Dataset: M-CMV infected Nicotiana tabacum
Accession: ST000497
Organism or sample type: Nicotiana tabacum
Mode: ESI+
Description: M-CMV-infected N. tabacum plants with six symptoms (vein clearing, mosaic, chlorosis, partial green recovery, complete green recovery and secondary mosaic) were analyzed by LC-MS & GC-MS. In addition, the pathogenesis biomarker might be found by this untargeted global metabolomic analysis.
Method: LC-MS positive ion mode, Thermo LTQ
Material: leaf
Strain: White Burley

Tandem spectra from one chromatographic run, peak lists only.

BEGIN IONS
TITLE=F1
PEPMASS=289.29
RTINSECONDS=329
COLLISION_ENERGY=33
133.02 5
135.02 6
160.99 6
201.24 5
215.32 8
229.27 4
231.26 23
233.23 5
245.25 10
271.26 100
END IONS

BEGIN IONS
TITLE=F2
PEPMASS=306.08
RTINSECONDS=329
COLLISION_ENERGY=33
179.17 7
205.17 8
215.22 15
231.19 8
233.16 24
271.29 60
288.60 17
289.33 100
END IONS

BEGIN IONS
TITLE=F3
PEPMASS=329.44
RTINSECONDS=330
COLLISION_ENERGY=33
269.94 6
279.39 4
282.37 30
283.41 11
293.05 4
297.03 5
310.50 40
311.31 100
312.31 11
END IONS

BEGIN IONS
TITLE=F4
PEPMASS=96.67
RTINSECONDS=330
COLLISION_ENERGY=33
95.89 100
97.07 22
END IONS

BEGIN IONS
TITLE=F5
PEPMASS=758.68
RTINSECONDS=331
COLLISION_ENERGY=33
221.12 17
266.90 15
280.99 84
298.31 14
299.05 18
300.09 23
325.22 40
326.00 16
327.41 29
355.29 13
358.09 13
397.14 13
406.27 18
429.21 28
430.12 16
437.01 14
441.74 14
478.61 82
487.01 15
496.33 84
497.44 15
502.14 36
502.79 100
520.65 11
543.57 23
551.70 17
575.14 18
671.92 24
693.92 21
699.53 41
700.75 12
711.53 12
721.47 32
723.74 19
739.40 24
740.61 26
END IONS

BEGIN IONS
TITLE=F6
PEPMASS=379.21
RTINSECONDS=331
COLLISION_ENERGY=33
250.10 100
361.89 100
END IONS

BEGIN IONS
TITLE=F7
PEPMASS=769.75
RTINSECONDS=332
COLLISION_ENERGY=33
491.41 100
492.33 19
519.54 44
520.51 8
END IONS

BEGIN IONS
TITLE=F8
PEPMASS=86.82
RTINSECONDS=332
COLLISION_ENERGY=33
54.98 1
69.07 1
69.92 1
86.84 100
END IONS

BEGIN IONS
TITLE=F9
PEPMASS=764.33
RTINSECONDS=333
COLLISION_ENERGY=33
335.42 5
567.73 17
585.62 100
END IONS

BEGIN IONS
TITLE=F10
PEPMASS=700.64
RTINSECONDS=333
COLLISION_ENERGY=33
357.35 29
358.31 5
429.35 49
430.43 12
681.49 15
682.90 19
683.54 100
END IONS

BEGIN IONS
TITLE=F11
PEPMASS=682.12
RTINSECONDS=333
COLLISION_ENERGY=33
313.12 39
365.02 23
369.37 34
401.92 16
424.31 16
446.35 16
451.52 18
482.46 32
492.68 14
493.55 25
497.69 16
516.46 17
518.50 32
519.64 64
521.56 15
522.41 17
523.94 17
531.59 18
545.32 21
546.35 16
556.43 15
585.00 15
613.28 52
614.41 36
617.07 17
636.47 20
645.42 19
646.16 27
648.57 36
649.40 16
650.21 28
651.01 30
662.83 51
663.89 95
664.65 100
665.50 32
END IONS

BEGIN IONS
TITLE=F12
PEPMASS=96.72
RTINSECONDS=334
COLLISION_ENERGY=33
95.86 100
97.05 18
END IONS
